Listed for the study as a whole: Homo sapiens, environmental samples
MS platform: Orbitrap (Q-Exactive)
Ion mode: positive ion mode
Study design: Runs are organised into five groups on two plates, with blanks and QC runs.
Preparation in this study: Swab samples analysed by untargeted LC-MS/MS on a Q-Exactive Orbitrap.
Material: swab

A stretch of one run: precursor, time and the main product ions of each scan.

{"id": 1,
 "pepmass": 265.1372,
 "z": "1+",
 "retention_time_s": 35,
 "mz_array": [120.082, 122.071, 127.073, 139.073, 176.016, 177.057, 238.016],
 "intensity_array": [177, 59, 1000, 849, 220, 98, 165]}

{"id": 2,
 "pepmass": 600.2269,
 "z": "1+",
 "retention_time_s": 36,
 "mz_array": [120.081, 121.085, 166.086, 167.091],
 "intensity_array": [1000, 74, 966, 118]}

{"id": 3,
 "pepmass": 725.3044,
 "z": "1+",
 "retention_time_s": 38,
 "mz_array": [150.093, 166.088, 180.104, 216.126, 247.144, 277.157, 302.138, 401.207, 479.212, 480.223, 509.223, 510.238, 689.299, 690.302],
 "intensity_array": [339, 83, 344, 262, 438, 102, 91, 75, 1000, 267, 510, 89, 251, 118]}

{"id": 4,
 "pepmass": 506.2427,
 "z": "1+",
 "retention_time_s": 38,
 "mz_array": [84.046, 86.098, 102.056, 106.051, 116.072, 120.082, 166.086, 173.131, 174.133, 201.126, 270.112, 288.123, 306.132, 330.171],
 "intensity_array": [175, 292, 84, 260, 76, 297, 478, 1000, 80, 611, 103, 80, 76, 245]}

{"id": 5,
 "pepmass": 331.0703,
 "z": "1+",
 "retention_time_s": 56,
 "mz_array": [86.098, 125.098, 149.060, 159.033, 185.012, 203.022, 204.026, 217.078, 217.119, 221.033, 313.137, 315.058, 331.069],
 "intensity_array": [95, 56, 72, 66, 252, 1000, 81, 41, 61, 524, 44, 55, 283]}

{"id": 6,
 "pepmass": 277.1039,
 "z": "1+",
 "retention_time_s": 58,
 "mz_array": [85.030, 136.077, 137.061, 139.075, 143.107, 144.103, 149.023, 158.119, 187.099, 207.056, 233.073, 251.085, 259.115, 260.121],
 "intensity_array": [88, 77, 172, 369, 74, 173, 433, 205, 163, 206, 183, 90, 1000, 141]}

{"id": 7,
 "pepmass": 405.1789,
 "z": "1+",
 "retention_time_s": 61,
 "mz_array": [167.072, 177.056, 181.049, 199.064, 209.083, 217.074, 227.062, 227.094, 243.028, 245.047, 245.069, 246.076, 263.084, 277.101],
 "intensity_array": [179, 74, 346, 269, 81, 590, 171, 217, 146, 55, 1000, 109, 168, 147]}

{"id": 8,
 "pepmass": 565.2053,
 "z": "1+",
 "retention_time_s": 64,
 "mz_array": [146.060, 188.070, 189.074, 205.097, 206.103, 261.135],
 "intensity_array": [172, 1000, 138, 346, 46, 53]}

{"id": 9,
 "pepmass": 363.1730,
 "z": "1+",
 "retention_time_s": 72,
 "mz_array": [303.109, 303.141, 304.144],
 "intensity_array": [53, 1000, 178]}

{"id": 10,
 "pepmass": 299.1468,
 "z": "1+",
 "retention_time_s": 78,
 "mz_array": [84.046, 87.046, 89.061, 99.046, 131.072, 133.088, 198.151, 199.097, 219.126, 229.157, 237.134, 241.108, 281.111, 281.141],
 "intensity_array": [60, 1000, 236, 161, 228, 180, 138, 52, 384, 69, 333, 52, 72, 311]}

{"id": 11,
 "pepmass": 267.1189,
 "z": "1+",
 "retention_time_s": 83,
 "mz_array": [85.066, 95.050, 95.087, 99.045, 109.066, 191.073, 207.100, 209.081, 227.003, 244.889, 245.010, 246.017, 250.110, 263.025],
 "intensity_array": [53, 103, 114, 107, 109, 53, 171, 147, 100, 60, 1000, 97, 52, 113]}

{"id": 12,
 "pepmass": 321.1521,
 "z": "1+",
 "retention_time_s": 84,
 "mz_array": [161.021, 185.045, 280.174, 303.141, 304.144, 321.152],
 "intensity_array": [42, 41, 65, 1000, 158, 616]}

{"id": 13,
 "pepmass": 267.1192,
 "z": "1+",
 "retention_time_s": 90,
 "mz_array": [89.061, 95.051, 95.087, 99.045, 101.060, 109.066, 116.072, 120.082, 123.046, 145.087, 209.078, 245.014, 251.130, 251.152],
 "intensity_array": [182, 241, 213, 312, 1000, 201, 208, 199, 270, 172, 343, 186, 162, 168]}

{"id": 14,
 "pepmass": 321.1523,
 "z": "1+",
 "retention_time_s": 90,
 "mz_array": [161.021, 185.042, 280.174, 303.141, 304.144, 321.152],
 "intensity_array": [50, 75, 48, 1000, 176, 686]}

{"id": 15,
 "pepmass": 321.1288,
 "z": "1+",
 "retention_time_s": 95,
 "mz_array": [86.097, 163.029, 189.046, 207.057, 207.092, 233.070, 251.082, 277.096, 280.178, 303.141, 304.145],
 "intensity_array": [48, 107, 84, 152, 86, 143, 42, 220, 46, 1000, 161]}

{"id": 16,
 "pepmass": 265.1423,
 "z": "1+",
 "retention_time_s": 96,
 "mz_array": [119.086, 135.080, 147.082, 159.080, 159.117, 161.096, 165.091, 175.075, 175.114, 187.111, 201.127, 203.106, 229.122, 247.133],
 "intensity_array": [529, 894, 444, 463, 495, 592, 523, 1000, 618, 624, 613, 741, 531, 797]}

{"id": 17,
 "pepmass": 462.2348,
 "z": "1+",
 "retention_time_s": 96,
 "mz_array": [135.080, 165.093, 175.078, 175.114, 187.111, 201.127, 203.109, 211.115, 217.122, 229.126, 247.132, 248.135, 265.143, 266.146],
 "intensity_array": [88, 69, 88, 61, 95, 79, 153, 57, 77, 78, 341, 59, 1000, 235]}

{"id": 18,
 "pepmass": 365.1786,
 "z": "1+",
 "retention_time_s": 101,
 "mz_array": [86.059, 87.042, 120.079, 324.201, 347.167, 348.171, 365.178],
 "intensity_array": [52, 50, 41, 197, 1000, 173, 954]}

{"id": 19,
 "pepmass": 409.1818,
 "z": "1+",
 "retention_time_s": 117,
 "mz_array": [136.063, 203.053, 260.150, 278.161, 279.163, 368.227, 391.193, 392.197],
 "intensity_array": [51, 44, 55, 1000, 100, 61, 822, 184]}

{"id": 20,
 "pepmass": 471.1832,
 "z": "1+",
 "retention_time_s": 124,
 "mz_array": [86.097, 113.021, 185.045, 201.040, 203.053, 219.066, 234.086, 235.091, 259.078, 277.104, 440.164, 441.172, 442.176, 471.183],
 "intensity_array": [16, 23, 30, 15, 18, 14, 156, 36, 51, 29, 14, 44, 14, 1000]}

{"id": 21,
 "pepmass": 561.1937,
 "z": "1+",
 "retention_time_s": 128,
 "mz_array": [86.098, 107.050, 136.076, 167.072, 173.131, 185.043, 201.126, 202.110, 368.128, 399.139, 400.145, 481.261, 482.264, 561.194],
 "intensity_array": [40, 13, 61, 28, 33, 14, 30, 15, 15, 129, 20, 312, 95, 1000]}

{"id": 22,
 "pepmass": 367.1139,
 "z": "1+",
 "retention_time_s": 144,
 "mz_array": [87.044, 89.060, 95.049, 99.044, 103.039, 109.065, 123.080, 125.096, 135.081, 139.050, 189.113, 309.166, 351.217, 367.118],
 "intensity_array": [43, 25, 29, 51, 27, 39, 32, 33, 21, 36, 29, 27, 33, 1000]}

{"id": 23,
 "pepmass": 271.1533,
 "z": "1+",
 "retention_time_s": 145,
 "mz_array": [97.065, 99.044, 123.081, 135.080, 141.091, 159.080, 165.070, 183.080, 193.122, 211.075, 217.122, 235.136, 253.143, 271.152],
 "intensity_array": [244, 206, 130, 197, 126, 129, 188, 209, 219, 247, 145, 190, 146, 1000]}

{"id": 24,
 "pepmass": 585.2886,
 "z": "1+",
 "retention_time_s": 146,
 "mz_array": [86.098, 89.061, 123.046, 133.088, 151.041, 167.072, 181.049, 184.076, 585.288],
 "intensity_array": [7, 12, 6, 7, 10, 5, 45, 7, 1000]}

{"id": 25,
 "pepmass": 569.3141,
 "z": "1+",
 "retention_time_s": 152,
 "mz_array": [167.070, 181.049, 181.085, 189.091, 219.101, 249.112, 250.115, 343.154, 361.164, 569.314],
 "intensity_array": [52, 84, 90, 128, 335, 1000, 110, 41, 177, 811]}

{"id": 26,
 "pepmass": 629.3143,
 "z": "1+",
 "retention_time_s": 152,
 "mz_array": [86.098, 89.061, 133.088, 137.061, 151.041, 181.049, 182.055, 205.049, 249.117, 255.089, 570.329, 571.330, 611.335, 629.315],
 "intensity_array": [19, 23, 10, 28, 23, 161, 10, 16, 22, 9, 25, 9, 20, 1000]}

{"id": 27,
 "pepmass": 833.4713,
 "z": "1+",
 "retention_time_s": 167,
 "mz_array": [833.470],
 "intensity_array": [1000]}

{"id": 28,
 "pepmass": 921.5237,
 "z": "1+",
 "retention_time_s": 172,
 "mz_array": [921.522],
 "intensity_array": [1000]}

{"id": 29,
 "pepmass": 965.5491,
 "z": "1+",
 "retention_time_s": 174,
 "mz_array": [181.050, 965.548],
 "intensity_array": [10, 1000]}

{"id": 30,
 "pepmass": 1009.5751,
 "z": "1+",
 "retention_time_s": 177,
 "mz_array": [181.052, 1009.574],
 "intensity_array": [6, 1000]}
